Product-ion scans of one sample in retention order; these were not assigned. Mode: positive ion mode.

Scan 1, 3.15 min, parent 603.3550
380.2332/100% | 382.2461/53% | 204.1058/44% | 603.3527/40% | 381.2278/17% | 585.3353/13% | 383.2511/13% | 422.2354/12% | 290.1823/11% | 424.2702/9% | 431.2915/9% | 296.1736/9% | 378.2412/8% | 230.0862/8% | 439.2676/7% | 105.0735/7% | 559.3516/7% | 135.1008/6% | 274.1049/6% | 541.3572/6% | 586.3510/6% | 513.3133/6% | 270.1511/5% | 335.1841/5% | 145.1106/4% | 441.0822/4% | 286.1879/4% | 186.0972/4% | 288.1689/4% | 109.0281/4% | 136.1170/4% | 424.2528/4% | 425.2664/4% | 268.1782/4% | 82.9887/4% | 379.2507/3%

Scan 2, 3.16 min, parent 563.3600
182.1229/100% | 145.1073/72% | 105.0708/66% | 136.1149/63% | 119.0925/61% | 122.0657/60% | 449.2900/45% | 181.1092/39% | 272.1422/38% | 199.1475/37% | 96.0815/36% | 143.0920/36% | 70.0695/33% | 197.1406/31% | 91.0603/30% | 146.0570/28% | 164.1129/26% | 129.0737/26% | 224.1171/26% | 223.1527/25% | 169.1065/25% | 160.0800/24% | 174.0976/23% | 209.1385/22% | 194.1150/22% | 110.0635/21% | 128.0648/21% | 485.7763/20% | 155.0911/20% | 214.1485/20% | 146.1031/19% | 286.1500/19% | 225.1673/19% | 254.1500/18% | 156.0973/17% | 161.0864/17%

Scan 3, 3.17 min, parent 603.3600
380.2347/100% | 382.2407/67% | 204.1059/50% | 381.2310/35% | 603.3534/28% | 288.1685/16% | 378.2587/14% | 327.1275/10% | 230.0835/9% | 383.2540/9% | 513.3029/8% | 290.1748/7% | 514.3093/7% | 381.1109/6% | 292.1660/5% | 132.0424/5% | 172.0798/5% | 189.1150/5% | 246.1149/4% | 299.7735/4% | 423.2490/4% | 186.0953/4% | 587.3629/4% | 136.1091/4% | 451.1703/4% | 443.3319/4% | 560.3614/4% | 250.1298/4% | 422.2511/3% | 559.3922/3% | 336.1704/3% | 342.1834/3% | 175.1311/3% | 532.5790/3% | 585.3251/3% | 128.0657/3%

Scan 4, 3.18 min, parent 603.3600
382.2431/100% | 380.2281/62% | 381.2307/29% | 204.1036/24% | 290.1779/22% | 603.3535/15% | 297.0874/12% | 288.1654/11% | 157.1006/9% | 380.2680/9% | 586.3489/9% | 221.0525/8% | 521.0403/7% | 587.3611/7% | 252.1953/6% | 424.2449/6% | 423.2689/6% | 324.1656/5% | 585.3602/4% | 236.1609/4% | 431.1371/4% | 427.2680/4% | 286.1859/4% | 312.2019/4% | 511.2822/4% | 363.2125/4% | 71.0541/3% | 376.2003/3% | 229.1184/3% | 284.0610/3% | 471.1350/3% | 122.0700/3% | 127.0470/3% | 143.0903/3% | 404.2369/3% | 561.3698/3%

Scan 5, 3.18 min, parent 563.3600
182.1230/100% | 143.0902/52% | 174.0939/49% | 155.0909/40% | 195.1213/39% | 207.1211/36% | 240.1848/35% | 93.0753/31% | 209.1398/31% | 261.1651/29% | 129.0752/29% | 223.1602/29% | 135.1234/29% | 70.0690/27% | 131.0904/26% | 247.1208/26% | 169.1094/25% | 157.1062/25% | 169.0536/24% | 186.1024/24% | 136.0785/24% | 212.1071/24% | 183.1180/23% | 158.1083/22% | 161.0885/21% | 197.1412/20% | 226.1235/20% | 266.1594/19% | 124.0846/19% | 225.1255/19% | 148.1187/19% | 196.1199/19% | 145.1080/19% | 119.0930/18% | 110.0635/17% | 234.1197/17%

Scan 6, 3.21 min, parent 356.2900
120.0693/100% | 102.0580/94% | 74.0641/83% | 93.0735/30% | 209.8799/18% | 79.0603/18% | 95.0897/17% | 81.0732/16% | 56.0518/14% | 121.1062/13% | 67.0560/11% | 121.0741/11% | 109.1058/9% | 91.0597/9% | 276.9211/9% | 102.0820/9% | 84.0494/8% | 107.0900/7% | 163.1476/7% | 211.1550/6% | 96.0937/6% | 83.0884/5% | 110.1052/4% | 170.1115/4% | 102.1005/3% | 197.1502/3% | 252.9051/3% | 264.7793/3% | 310.1848/3% | 75.0699/3% | 170.9986/3% | 343.0960/3% | 105.0779/3% | 108.0963/3% | 109.0568/3% | 292.2619/3%

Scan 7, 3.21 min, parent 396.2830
142.0536/100% | 124.0381/15% | 144.0625/11% | 122.0663/7% | 143.0806/7% | 194.9546/7% | 81.0748/6% | 168.0886/6% | 183.0719/6% | 290.2400/6% | 296.2991/6% | 318.8670/6% | 334.2893/6% | 105.0782/6% | 108.0846/6% | 111.0606/6% | 148.0678/6% | 235.1027/6% | 336.2171/6% | 132.0555/5% | 148.0918/5% | 160.0842/5% | 203.0257/5% | 237.0014/5% | 335.2705/5% | 378.2578/5% | 107.0295/5% | 132.9076/5% | 134.1147/5% | 223.0914/5% | 295.2271/5% | 336.8745/5%

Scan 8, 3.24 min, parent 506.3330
506.3345/100% | 137.0739/38% | 364.2646/7% | 308.1258/6% | 468.0303/5% | 290.1188/5% | 488.3194/3% | 218.1015/3% | 406.2339/3% | 364.1103/2% | 124.0413/2% | 392.2488/2% | 248.1109/2% | 407.7963/2% | 138.0759/2% | 412.2987/2% | 299.2828/2% | 112.0830/2% | 250.1560/2% | 266.1205/2% | 138.0851/2% | 205.0948/2% | 471.3149/1% | 297.1551/1% | 299.1003/1% | 249.1067/1% | 194.0507/1% | 215.1041/1% | 296.1586/1% | 131.0922/1% | 160.0106/1% | 309.1467/1% | 309.2762/1% | 159.1214/1% | 412.9924/1% | 267.1263/1%

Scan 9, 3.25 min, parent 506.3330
506.3341/100% | 137.0736/47% | 290.1202/9% | 309.1393/6% | 248.1083/4% | 308.1237/4% | 183.9968/4% | 409.2391/4% | 405.2248/3% | 393.3826/3% | 394.2570/3% | 364.2330/2% | 365.2591/2% | 164.0490/2% | 194.0416/2% | 249.1198/2% | 428.8165/2% | 191.0816/2% | 173.0949/2% | 364.2469/2% | 374.2158/2% | 392.2441/2% | 139.0858/2% | 364.2642/2% | 406.8413/2% | 88.0243/2% | 91.0578/2% | 109.0686/2% | 138.0720/2% | 183.1146/2% | 240.0561/2% | 308.1636/2% | 374.2418/2% | 143.0872/2% | 196.0373/2% | 249.1610/2%

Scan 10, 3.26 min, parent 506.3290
506.3352/100% | 137.0729/46% | 308.1259/8% | 392.2477/8% | 290.1162/7% | 248.1078/7% | 364.2534/6% | 249.0871/5% | 406.1214/5% | 194.0565/4% | 249.1292/4% | 471.1850/4% | 480.2313/3% | 266.1328/3% | 136.1085/3% | 271.0826/3% | 104.0368/3% | 147.0591/3% | 406.0894/3% | 406.7997/2% | 105.0763/2% | 334.1828/2% | 86.0278/2% | 124.0389/2% | 408.1218/2% | 264.1048/2% | 332.0121/2% | 364.1055/2% | 364.4164/2% | 147.1180/2% | 343.9132/2% | 441.8309/2% | 145.1059/2% | 208.0706/2% | 309.1185/2% | 115.0639/2%

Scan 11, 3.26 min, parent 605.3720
382.2445/100% | 605.3670/32% | 383.2498/21% | 290.1805/19% | 380.2584/11% | 381.2363/10% | 204.1080/9% | 384.2534/9% | 424.2685/8% | 544.3608/7% | 513.3177/5% | 486.7658/5% | 425.2600/5% | 291.1936/5% | 132.0876/5% | 469.7693/4% | 287.1848/4% | 587.3525/4% | 493.3216/4% | 364.2201/4% | 496.2874/4% | 354.2404/3% | 83.0933/3% | 162.1014/3% | 346.2162/3% | 391.2686/3% | 484.3794/3% | 339.1676/3% | 291.1762/3% | 448.2541/3% | 204.1461/3% | 233.0802/3% | 380.2224/3% | 434.6794/3% | 135.0827/3% | 180.1014/3%

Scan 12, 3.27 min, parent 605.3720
382.2455/100% | 290.1790/23% | 605.3708/21% | 383.2509/18% | 204.1054/8% | 587.3651/8% | 513.3054/6% | 425.2511/6% | 206.1177/5% | 424.2509/4% | 378.2488/4% | 230.0825/4% | 143.0900/4% | 451.3071/4% | 577.1177/4% | 291.1733/3% | 292.1785/3% | 342.2028/3% | 98.1050/3% | 296.1787/3% | 292.0897/3% | 495.3008/3% | 588.3843/3% | 325.9639/2% | 399.2393/2% | 491.2448/2% | 312.2063/2% | 384.2417/2% | 430.1343/2% | 544.3737/2%

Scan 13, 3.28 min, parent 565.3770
182.1216/100% | 193.1039/67% | 70.0680/67% | 147.1211/54% | 169.1025/48% | 119.0912/48% | 129.0722/47% | 211.1571/44% | 197.1376/43% | 131.0918/40% | 122.0630/40% | 183.1236/38% | 198.0959/38% | 136.1199/36% | 145.1063/35% | 452.3028/34% | 174.0970/32% | 105.0712/31% | 143.0938/30% | 157.1044/29% | 146.1021/29% | 133.1067/28% | 211.1162/28% | 185.1019/27% | 225.1712/27% | 96.0851/26% | 162.0974/26% | 144.0947/25% | 94.0704/25% | 260.1346/25% | 246.1468/24% | 171.1225/24% | 209.1391/23% | 161.1293/22% | 207.1301/22% | 159.1255/22%

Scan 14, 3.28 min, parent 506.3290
506.3350/100% | 137.0728/55% | 308.1292/19% | 392.2478/12% | 290.1213/4% | 364.2547/4% | 204.1175/4% | 138.0772/4% | 267.8597/3% | 309.0425/3% | 249.0870/3% | 489.3330/3% | 365.2461/3% | 393.2625/3% | 309.1292/2% | 408.7879/2% | 409.2818/2% | 423.7951/2% | 426.7971/2% | 162.0490/2% | 425.8062/2% | 194.0434/2% | 93.0773/2% | 267.1314/1% | 408.0569/1% | 147.0512/1% | 250.1054/1% | 119.0574/1% | 121.0566/1% | 106.0302/1%

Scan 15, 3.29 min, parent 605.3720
382.2435/100% | 290.1768/38% | 383.2508/33% | 605.3683/33% | 587.3534/21% | 424.2796/9% | 204.1095/9% | 322.0750/7% | 513.3031/6% | 375.2589/5% | 380.2607/5% | 464.2659/5% | 211.1188/5% | 490.2904/4% | 378.2068/4% | 424.2570/4% | 186.0993/4% | 407.2417/4% | 425.2641/4% | 268.1311/4% | 424.2528/3% | 291.1893/3% | 172.0762/3% | 275.1883/3% | 286.1927/3% | 291.1768/3% | 283.2243/3% | 332.1902/3% | 442.2775/3% | 543.3505/3% | 432.2790/3% | 311.1307/3% | 441.2943/3% | 153.0733/3% | 511.7639/3% | 163.1586/2%

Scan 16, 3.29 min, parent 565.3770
182.1223/100% | 70.0681/98% | 136.1172/83% | 212.1168/73% | 174.0978/72% | 253.1630/67% | 119.0892/60% | 162.1015/50% | 260.1384/49% | 185.0970/49% | 145.1035/44% | 197.1333/42% | 96.0827/42% | 108.0861/41% | 183.1233/41% | 105.0739/40% | 193.1006/39% | 209.1345/37% | 131.0875/37% | 211.1574/37% | 270.1949/36% | 225.1705/35% | 274.1495/34% | 199.1148/33% | 235.1571/33% | 189.1156/33% | 93.0745/30% | 137.1213/28% | 186.0957/27% | 106.0775/26% | 157.1068/26% | 171.1262/26% | 173.1398/26% | 477.7821/26% | 197.1071/25% | 143.0943/25%

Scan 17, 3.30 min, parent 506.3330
506.3324/100% | 137.0735/22% | 308.1254/10% | 392.2493/6% | 364.2571/5% | 266.1165/3% | 290.1194/3% | 309.1287/2% | 365.2544/1% | 248.1110/1% | 470.3163/1% | 194.0495/1% | 497.3175/1% | 147.0556/1% | 409.7515/1% | 393.2582/1% | 488.3033/1% | 147.0728/1% | 409.2706/1% | 211.0706/1% | 249.0952/1%

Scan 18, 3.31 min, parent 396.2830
142.0529/100% | 293.8254/16% | 378.2706/14% | 334.2953/9% | 396.2868/9% | 166.0835/9% | 84.0473/8% | 159.0878/7% | 193.1051/7% | 83.0888/7% | 128.0355/6% | 130.0534/6% | 144.0903/6% | 143.0913/6% | 183.1171/6% | 96.0473/5% | 169.1327/5% | 295.2448/5% | 120.0797/5% | 181.1043/5% | 142.1341/5% | 145.0653/5% | 145.1064/5% | 334.2677/5% | 70.0698/5% | 307.1557/4% | 357.1517/4% | 134.9962/4% | 185.0755/4% | 280.8634/4% | 298.3163/4% | 379.2660/4% | 204.0721/4% | 309.2628/4% | 124.0393/4% | 267.1148/4%

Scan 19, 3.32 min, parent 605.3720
382.2448/100% | 290.1803/25% | 605.3688/20% | 383.2490/17% | 204.1088/12% | 380.2604/10% | 303.1396/9% | 384.2594/8% | 587.3608/7% | 424.3529/6% | 272.1665/6% | 588.3701/6% | 371.2664/5% | 398.2702/5% | 145.1029/4% | 292.8632/4% | 424.2567/4% | 164.1114/4% | 543.3743/4% | 191.0900/3% | 378.2608/3% | 118.0785/3% | 586.4654/3% | 139.0420/3% | 306.1067/3% | 561.4168/3% | 289.2101/3% | 437.9901/3% | 487.7569/3% | 420.0717/3% | 452.4791/3% | 198.0959/2% | 396.2477/2% | 352.9175/2% | 443.1800/2% | 88.0386/2%

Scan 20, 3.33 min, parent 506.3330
506.3340/100% | 137.0736/36% | 308.1296/11% | 290.1171/7% | 364.2551/5% | 138.0791/3% | 392.2542/3% | 194.0483/2% | 409.2683/2% | 309.1300/2% | 266.1043/2% | 266.1269/1% | 249.0923/1% | 248.1031/1% | 425.7967/1% | 488.3082/1% | 359.9872/1% | 120.0849/1% | 407.7886/1% | 248.1225/1%

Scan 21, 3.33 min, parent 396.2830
142.0532/100% | 396.2831/30% | 295.2296/19% | 124.0481/17% | 334.2814/13% | 105.0706/10% | 296.9700/9% | 84.0507/9% | 78.0489/9% | 131.0898/6% | 98.0226/6% | 378.2661/6% | 99.0260/6% | 195.9437/6% | 120.0724/5% | 105.0791/5% | 193.1143/4% | 213.0756/4% | 199.1488/4% | 305.2194/4% | 103.0582/4% | 108.0520/4% | 296.2335/4% | 143.0630/4% | 147.0726/4% | 164.8811/4% | 244.0673/4% | 168.0714/3% | 277.2485/3% | 109.1080/3% | 125.0393/3% | 146.1169/3% | 153.0683/3% | 165.0852/3% | 248.1595/3% | 296.8773/3%

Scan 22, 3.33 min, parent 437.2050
437.2060/100% | 299.2675/17% | 268.2709/5% | 95.0897/4% | 81.0736/4% | 98.9891/3% | 109.1052/3% | 303.1296/3% | 155.0170/1% | 407.1971/1% | 164.0677/1% | 243.1080/1% | 123.1215/1% | 124.0163/1% | 152.0776/1% | 71.0919/1% | 352.0286/1% | 243.2297/1% | 396.4182/1% | 389.2140/1% | 105.0744/1% | 67.0524/1%

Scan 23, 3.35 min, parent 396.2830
142.0526/100% | 396.2825/22% | 334.2848/20% | 124.0346/10% | 123.0860/7% | 379.2780/6% | 121.1012/6% | 335.2620/6% | 151.0405/6% | 205.1052/5% | 98.0217/5% | 257.9777/4% | 119.0902/4% | 324.8158/4% | 179.0983/4% | 141.0780/4% | 248.0604/3% | 107.0329/3% | 335.2870/3% | 131.0908/3% | 181.1361/3% | 265.1273/3% | 206.1143/3% | 209.1590/3% | 91.0543/3% | 134.9981/2% | 137.0477/2% | 190.0595/2% | 361.2431/2% | 165.0705/2% | 318.8786/2% | 336.3181/2% | 145.0938/2% | 251.1599/2% | 378.2892/2% | 96.0464/2%

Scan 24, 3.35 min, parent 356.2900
102.0592/100% | 74.0639/73% | 120.0692/71% | 93.0733/22% | 81.0731/18% | 95.0888/16% | 84.0494/13% | 121.1031/12% | 107.0895/11% | 83.0898/9% | 79.0592/8% | 135.1201/6% | 91.0564/5% | 56.0542/5% | 67.0593/4% | 129.0776/4% | 103.0618/4% | 69.0710/4% | 75.0663/3% | 109.1050/3% | 338.2835/3% | 81.0861/2%

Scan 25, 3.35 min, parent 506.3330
506.3330/100% | 137.0731/43% | 308.1288/11% | 364.2553/10% | 290.1194/6% | 138.0788/5% | 392.2519/5% | 194.0478/3% | 497.0896/2% | 266.1233/2% | 254.2046/2% | 407.7845/2% | 147.0550/2% | 345.7930/2% | 230.0928/2% | 425.8007/2% | 248.1159/2% | 393.2509/2% | 428.8026/2% | 211.0712/1% | 488.3193/1% | 227.9690/1% | 154.0954/1% | 471.3038/1% | 471.4124/1% | 125.0244/1% | 102.0571/1% | 136.0771/1% | 164.9649/1% | 450.1983/1% | 330.1955/1% | 342.7915/1% | 461.9388/1% | 102.0698/1% | 281.2239/1% | 320.2696/1%

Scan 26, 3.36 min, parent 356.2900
74.0637/100% | 102.0589/87% | 120.0700/74% | 84.0486/25% | 81.0722/23% | 95.0901/17% | 121.1067/16% | 93.0733/16% | 135.1218/12% | 79.0599/11% | 107.0896/9% | 91.0589/9% | 67.0580/9% | 83.0908/7% | 77.0417/7% | 97.1048/5% | 103.0619/4% | 56.0546/4% | 121.0755/3% | 165.1685/3% | 133.1124/3% | 75.0632/3% | 83.0541/3% | 106.0588/3% | 292.2790/3% | 83.0803/2% | 57.0427/2% | 69.0727/2% | 85.0519/2% | 129.0778/2% | 338.2776/2%

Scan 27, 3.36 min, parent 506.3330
506.3337/100% | 137.0738/57% | 308.1299/12% | 392.2500/9% | 138.0754/7% | 248.1053/7% | 364.4308/4% | 194.0468/3% | 152.0410/3% | 375.2483/3% | 393.2591/3% | 250.0849/2% | 364.2425/2% | 488.3221/2% | 119.0889/2% | 364.2561/2% | 364.2687/2% | 290.1145/2% | 266.1192/1% | 182.1013/1% | 87.0326/1% | 137.1682/1% | 425.9758/1% | 236.1873/1%

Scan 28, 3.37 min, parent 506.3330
506.3322/100% | 137.0723/60% | 308.1301/11% | 392.2527/6% | 290.1205/5% | 152.0372/5% | 393.2543/4% | 364.2482/4% | 364.2661/3% | 488.3237/2% | 249.1012/2% | 107.0865/1% | 489.3259/1% | 152.0690/1% | 220.1073/1% | 266.1169/1% | 309.1361/1% | 254.1566/1%

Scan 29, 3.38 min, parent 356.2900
102.0594/100% | 120.0701/94% | 74.0635/85% | 81.0750/33% | 93.0729/33% | 95.0895/28% | 84.0472/19% | 121.1066/14% | 77.0419/13% | 91.0578/13% | 79.0579/13% | 103.0586/11% | 107.0916/10% | 108.0900/8% | 82.0768/7% | 205.8937/6% | 56.0560/5% | 67.0561/5% | 80.0623/5% | 83.0872/5% | 97.1036/5% | 139.1133/4% | 258.8947/4% | 227.8992/3% | 135.1275/3% | 57.0340/3% | 96.0916/3% | 150.0636/3% | 160.1133/3% | 251.8989/3% | 265.1017/3% | 278.8965/3% | 88.0390/2% | 127.1128/2% | 75.0625/2% | 176.1221/2%

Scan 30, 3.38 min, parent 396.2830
142.0536/100% | 396.2792/33% | 93.0698/14% | 131.0896/14% | 158.1030/12% | 335.2705/12% | 378.2691/11% | 120.0699/10% | 153.0734/8% | 157.0979/8% | 128.0403/7% | 227.1286/7% | 131.0354/7% | 155.1023/7% | 167.0655/7% | 221.9383/7% | 105.0703/6% | 117.0715/6% | 192.0878/6% | 207.1268/6% | 278.8468/6% | 339.0425/6% | 94.0662/6% | 81.0759/6% | 211.0578/6% | 143.0857/5% | 202.0641/5% | 266.1321/5% | 334.2918/5% | 91.0520/5% | 119.0892/5% | 123.1185/5% | 124.0426/5% | 268.0576/5% | 314.1031/5%

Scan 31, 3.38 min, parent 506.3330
506.3312/100% | 137.0727/56% | 308.1327/10% | 364.2601/8% | 392.2537/7% | 138.0768/7% | 152.0413/4% | 266.1249/3% | 194.0495/3% | 147.0539/3% | 425.8113/2% | 249.1071/2% | 327.8176/2% | 363.2199/2% | 359.2706/2% | 248.0974/2% | 391.1852/2% | 347.1547/1% | 426.4971/1%

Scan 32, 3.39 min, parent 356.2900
102.0576/100% | 120.0695/93% | 74.0644/81% | 95.0890/25% | 211.8867/23% | 93.0699/20% | 135.1224/20% | 83.0890/18% | 84.0476/17% | 81.0744/17% | 97.1045/14% | 79.0594/13% | 121.1079/12% | 121.0744/12% | 103.0622/12% | 91.0580/11% | 109.1060/11% | 67.0570/10% | 69.0709/10% | 227.8920/9% | 77.0454/9% | 56.0547/9% | 75.0709/7% | 75.0624/7% | 107.0899/7% | 142.0797/7% | 77.0396/6% | 83.0956/6% | 93.0779/5% | 134.1035/5% | 112.0778/5% | 181.1109/4% | 185.1013/4% | 71.0925/4% | 87.1034/4% | 84.0817/3%

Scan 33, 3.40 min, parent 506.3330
506.3323/100% | 137.0731/69% | 309.1325/8% | 308.1282/7% | 152.0358/6% | 364.2537/6% | 194.0471/6% | 392.2356/4% | 393.2610/4% | 308.1565/4% | 290.1329/4% | 339.9169/3% | 488.3231/3% | 374.2346/3% | 311.0320/3% | 357.1245/3% | 137.1014/2% | 248.1058/2% | 266.1217/2% | 326.9781/2% | 105.0691/2% | 310.1375/2% | 329.0388/2% | 121.0680/2% | 378.2896/2% | 113.9525/1% | 127.0881/1% | 254.1567/1%

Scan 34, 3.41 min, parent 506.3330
506.3329/100% | 137.0735/72% | 364.2537/17% | 392.2551/14% | 138.0756/6% | 194.0517/6% | 309.1255/6% | 308.1254/6% | 266.1229/3% | 211.0754/3% | 152.0338/3% | 407.7828/3% | 125.0245/3% | 213.9346/2% | 95.0776/2% | 136.0845/2% | 137.1486/2% | 411.7804/2% | 167.0839/2% | 143.9977/2% | 205.1080/2% | 442.8191/2% | 92.0767/2% | 250.0587/2% | 290.1195/2% | 369.7755/2% | 392.7860/2% | 470.2635/2% | 489.3618/2% | 305.9801/2% | 408.8032/2% | 286.1724/1% | 325.7675/1%

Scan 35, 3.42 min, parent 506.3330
506.3350/100% | 137.0735/65% | 308.1276/14% | 364.2603/10% | 92.0614/9% | 290.1215/8% | 392.2504/8% | 405.2033/6% | 152.0369/6% | 248.1028/6% | 406.8556/5% | 138.0798/5% | 470.3214/5% | 393.2385/4% | 87.0509/4% | 425.8040/4% | 79.0592/3% | 308.3060/3% | 370.2917/3% | 443.8194/3% | 119.0492/3% | 130.0733/3% | 401.1702/3% | 95.0902/3% | 183.0721/3% | 405.2467/3% | 253.2175/3% | 70.0679/3% | 147.0864/3% | 496.6981/3% | 143.0884/2% | 168.1523/2% | 194.0476/2% | 317.0030/2% | 365.2536/2% | 165.0632/2%

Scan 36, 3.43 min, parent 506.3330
506.3339/100% | 137.0720/97% | 248.1548/29% | 308.1329/18% | 393.2824/17% | 138.0785/15% | 344.8412/9% | 155.0906/8% | 337.8979/7% | 409.7969/7% | 239.0152/6% | 250.9504/6% | 405.2127/5% | 132.0908/5% | 248.1024/5% | 309.1322/5% | 324.1340/5% | 168.1407/5% | 384.9102/5% | 81.0752/4% | 85.0328/4% | 105.0749/4% | 149.0287/4% | 291.1272/4% | 293.2324/4% | 210.1560/4% | 251.1104/4% | 316.2632/4% | 350.0940/4% | 364.2456/4% | 425.7831/4% | 429.7898/4% | 147.0592/4% | 372.2475/4% | 374.9237/4% | 148.9454/4%

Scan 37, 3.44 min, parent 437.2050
437.2069/100% | 299.2646/57% | 121.0798/15% | 270.2848/15% | 268.2640/11% | 175.0789/11% | 133.1172/9% | 249.0492/7% | 285.8591/7% | 208.9921/7% | 182.1218/7% | 376.2842/6% | 392.2592/6% | 95.0882/6% | 392.0992/6% | 119.0548/6% | 215.0816/6% | 122.0207/5% | 173.0298/5% | 277.2252/5% | 306.2349/5% | 347.8276/5% | 129.0694/5% | 195.1253/5% | 240.1543/5% | 410.8166/5% | 111.1162/5% | 124.0777/5% | 214.1478/5% | 303.1263/5% | 98.0068/4% | 155.0151/4% | 157.1006/4% | 211.1088/4% | 264.1035/4% | 268.2885/4%

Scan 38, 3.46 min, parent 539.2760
421.2446/100% | 422.2519/20% | 93.0717/12% | 468.7711/12% | 184.0737/10% | 286.1571/10% | 117.0700/10% | 181.1030/8% | 129.0351/8% | 183.1203/8% | 159.0772/7% | 191.9354/7% | 91.0574/7% | 213.0931/7% | 220.1333/7% | 155.0926/6% | 407.2260/6% | 95.0486/6% | 77.0474/6% | 159.0912/5% | 95.0892/5% | 107.0560/5% | 427.5025/5% | 141.1106/4% | 221.1036/4% | 309.0677/4% | 399.1370/4% | 276.0349/4% | 153.0739/4% | 193.0945/4% | 345.1074/4% | 136.0849/4% | 137.0885/4% | 227.1759/4% | 165.0726/3% | 74.0659/3%

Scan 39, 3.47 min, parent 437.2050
437.2049/100% | 95.0842/21% | 303.1250/20% | 299.2747/13% | 116.0684/11% | 182.1182/9% | 97.0681/9% | 128.0655/9% | 84.0466/8% | 91.0602/8% | 142.0824/6% | 147.0537/6% | 105.0756/6% | 159.8738/6% | 278.8890/6% | 321.1454/6% | 336.2461/6% | 367.7673/6% | 193.1067/6% | 260.1124/6% | 304.1102/6% | 126.0985/5% | 135.0060/5% | 136.0760/5% | 203.1860/5% | 259.1060/5% | 145.1053/5% | 157.0968/5% | 197.1494/5% | 268.2750/5% | 397.8386/5%

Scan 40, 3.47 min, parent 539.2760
421.2464/100% | 422.2574/31% | 169.1056/14% | 117.0782/11% | 107.0905/11% | 467.7751/11% | 463.1832/10% | 129.0756/10% | 91.0621/9% | 79.0577/8% | 128.0650/8% | 240.1519/8% | 283.2668/8% | 185.1376/7% | 146.1044/6% | 184.0951/6% | 203.1474/6% | 213.1013/6% | 218.1026/6% | 222.0295/6% | 280.2362/6% | 102.0594/6% | 438.8793/6% | 197.0968/6% | 151.0768/5% | 227.1852/5% | 217.0331/5% | 126.0567/5% | 157.1088/5% | 168.0957/5% | 184.1530/5% | 205.0001/5% | 405.1376/5% | 423.2396/5% | 124.0451/5% | 170.1116/5%
